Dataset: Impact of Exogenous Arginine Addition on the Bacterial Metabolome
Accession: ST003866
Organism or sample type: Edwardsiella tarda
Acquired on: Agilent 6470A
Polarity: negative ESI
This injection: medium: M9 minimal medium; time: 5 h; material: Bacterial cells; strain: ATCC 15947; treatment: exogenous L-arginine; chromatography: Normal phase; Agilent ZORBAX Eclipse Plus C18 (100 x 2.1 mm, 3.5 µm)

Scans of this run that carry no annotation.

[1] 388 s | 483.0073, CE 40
mass <- c(258.998, 279.004, 285.207, 287.221, 290.985, 299.013, 318.981, 338.983, 358.991, 463.004)
rel_int <- c(35, 39, 99, 53, 100, 48, 69, 54, 59, 40)

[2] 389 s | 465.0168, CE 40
mass <- c(220.060, 252.987, 267.233, 272.994, 295.263, 296.267, 300.988, 320.995, 424.990, 444.996)
rel_int <- c(12, 14, 19, 10, 23, 100, 14, 12, 12, 12)

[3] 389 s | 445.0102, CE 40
mass <- c(252.989, 290.987, 300.990, 318.981, 324.992, 344.995, 364.979, 384.989, 404.988, 424.996)
rel_int <- c(72, 51, 47, 45, 36, 38, 100, 66, 78, 88)

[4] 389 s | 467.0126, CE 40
mass <- c(218.094, 252.990, 290.987, 302.984, 322.992, 342.996, 386.988, 406.995, 426.996, 446.997)
rel_int <- c(100, 37, 42, 92, 75, 42, 39, 36, 42, 53)

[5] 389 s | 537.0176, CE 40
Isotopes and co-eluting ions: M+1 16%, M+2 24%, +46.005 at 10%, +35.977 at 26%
mass <- c(78.958, 217.981, 218.022, 264.990, 302.988, 352.982, 372.988, 392.997, 413.001, 456.997)
rel_int <- c(20, 26, 28, 25, 33, 100, 66, 41, 30, 25)

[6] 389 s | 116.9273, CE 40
mass <- c(99.925, 100.925, 116.928)
rel_int <- c(18, 2, 100)

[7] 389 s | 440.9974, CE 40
mass <- c(266.985, 314.984, 316.982, 336.988, 340.991, 352.985, 380.986, 400.984, 421.001, 441.001)
rel_int <- c(58, 30, 100, 39, 25, 26, 44, 38, 42, 78)

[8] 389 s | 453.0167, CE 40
mass <- c(112.984, 180.972, 220.172, 248.960, 324.991, 328.980, 352.982, 392.979, 412.991, 433.002)
rel_int <- c(100, 17, 10, 32, 8, 11, 11, 10, 10, 11)

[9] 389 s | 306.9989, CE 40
mass <- c(102.956, 190.992, 216.989, 218.986, 226.992, 238.992, 240.988, 247.001, 266.984, 286.990)
rel_int <- c(54, 15, 26, 13, 16, 14, 16, 22, 100, 46)

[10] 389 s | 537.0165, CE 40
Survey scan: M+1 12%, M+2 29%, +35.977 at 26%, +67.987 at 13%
mass <- c(78.958, 112.984, 221.143, 302.983, 352.980, 372.989, 392.992, 413.003, 476.996, 517.003)
rel_int <- c(29, 21, 29, 53, 100, 66, 44, 29, 20, 26)

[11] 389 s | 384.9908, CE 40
mass <- c(112.984, 180.972, 240.989, 248.960, 276.988, 278.985, 304.988, 324.990, 344.983, 364.983)
rel_int <- c(100, 14, 8, 14, 9, 12, 7, 10, 10, 14)

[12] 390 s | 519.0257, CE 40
mass <- c(78.958, 96.968, 134.046, 218.204, 248.096, 314.985, 334.992, 355.000, 375.003, 395.010)
rel_int <- c(59, 25, 100, 40, 21, 83, 48, 49, 33, 22)

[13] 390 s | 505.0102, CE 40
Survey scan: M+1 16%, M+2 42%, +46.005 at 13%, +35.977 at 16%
mass <- c(218.814, 218.841, 290.986, 340.981, 360.988, 380.995, 424.989, 465.000, 485.006, 505.011)
rel_int <- c(33, 28, 47, 100, 44, 32, 21, 20, 26, 41)

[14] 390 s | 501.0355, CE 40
mass <- c(220.087, 240.989, 276.989, 290.986, 296.995, 317.002, 337.009, 356.978, 357.023, 481.006)
rel_int <- c(64, 32, 92, 60, 100, 94, 74, 44, 52, 43)

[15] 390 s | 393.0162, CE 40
mass <- c(240.988, 264.988, 284.997, 292.981, 302.984, 306.980, 312.987, 332.996, 352.980, 372.994)
rel_int <- c(28, 63, 26, 39, 29, 28, 53, 58, 100, 71)

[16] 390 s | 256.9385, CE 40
mass <- c(92.995, 102.956, 116.927, 140.995, 144.960, 188.951, 188.995, 216.989, 228.989, 236.998)
rel_int <- c(19, 15, 34, 18, 66, 100, 18, 53, 26, 30)

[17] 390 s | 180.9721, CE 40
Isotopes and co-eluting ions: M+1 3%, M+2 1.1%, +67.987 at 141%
mass <- c(68.994, 92.919, 112.984, 113.008, 113.987, 132.990, 136.982, 140.994, 160.984, 161.001)
rel_int <- c(4, 2, 100, 1, 1, 3, 1, 2, 3, 3)

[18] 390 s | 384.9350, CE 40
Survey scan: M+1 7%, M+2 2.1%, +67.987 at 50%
mass <- c(112.984, 180.972, 240.988, 248.960, 276.986, 278.985, 304.987, 324.988, 344.984, 364.982)
rel_int <- c(100, 13, 10, 13, 8, 12, 7, 11, 11, 15)

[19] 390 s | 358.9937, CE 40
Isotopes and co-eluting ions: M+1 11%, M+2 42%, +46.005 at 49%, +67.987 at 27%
mass <- c(250.991, 252.989, 254.985, 278.983, 290.984, 298.992, 318.977, 338.983, 342.961, 358.991)
rel_int <- c(15, 12, 30, 15, 38, 19, 44, 39, 15, 100)

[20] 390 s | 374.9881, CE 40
mass <- c(102.956, 218.819, 232.109, 289.179, 290.187, 314.984, 316.167, 334.988, 354.982, 374.987)
rel_int <- c(18, 26, 100, 15, 30, 37, 15, 24, 36, 58)

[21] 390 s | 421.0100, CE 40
mass <- c(152.995, 253.217, 264.989, 320.996, 340.980, 360.989, 374.245, 375.248, 380.989, 400.997)
rel_int <- c(13, 17, 14, 11, 23, 17, 100, 37, 19, 13)

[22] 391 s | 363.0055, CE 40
mass <- c(158.977, 228.989, 252.988, 256.984, 266.985, 283.000, 302.984, 314.984, 322.992, 342.983)
rel_int <- c(25, 23, 18, 27, 18, 18, 100, 21, 72, 73)

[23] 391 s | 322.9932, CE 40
mass <- c(214.992, 216.989, 218.856, 234.999, 242.986, 254.982, 262.993, 282.982, 302.983, 322.989)
rel_int <- c(15, 46, 18, 16, 12, 21, 28, 58, 74, 100)

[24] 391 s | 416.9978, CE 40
mass <- c(219.966, 252.989, 272.997, 288.987, 290.985, 336.988, 356.986, 376.992, 396.988, 416.995)
rel_int <- c(33, 35, 33, 39, 58, 35, 53, 57, 65, 100)

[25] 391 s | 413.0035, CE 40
mass <- c(218.874, 240.989, 264.987, 302.985, 306.978, 312.986, 332.995, 352.981, 372.987, 392.990)
rel_int <- c(45, 43, 28, 30, 31, 35, 40, 100, 80, 81)

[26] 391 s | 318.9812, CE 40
mass <- c(116.994, 118.991, 204.988, 232.983, 251.126, 259.001, 278.983, 290.986, 298.993, 318.984)
rel_int <- c(28, 19, 22, 24, 69, 22, 92, 23, 60, 100)

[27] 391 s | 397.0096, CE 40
mass <- c(90.932, 192.928, 240.988, 288.989, 290.985, 316.981, 328.981, 336.989, 356.984, 376.991)
rel_int <- c(45, 52, 69, 63, 86, 59, 47, 76, 93, 100)

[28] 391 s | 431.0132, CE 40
mass <- c(78.958, 246.998, 264.986, 278.982, 302.984, 330.977, 350.984, 370.985, 390.984, 410.992)
rel_int <- c(46, 44, 44, 42, 66, 51, 78, 64, 100, 87)

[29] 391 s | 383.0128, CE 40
mass <- c(228.988, 256.983, 266.984, 278.981, 282.999, 302.984, 314.985, 322.992, 342.982, 362.990)
rel_int <- c(31, 32, 29, 27, 32, 100, 50, 87, 76, 82)

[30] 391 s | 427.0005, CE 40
mass <- c(282.999, 290.984, 318.979, 326.984, 346.986, 358.993, 366.981, 386.989, 406.998, 426.998)
rel_int <- c(26, 43, 26, 52, 37, 23, 59, 52, 53, 100)
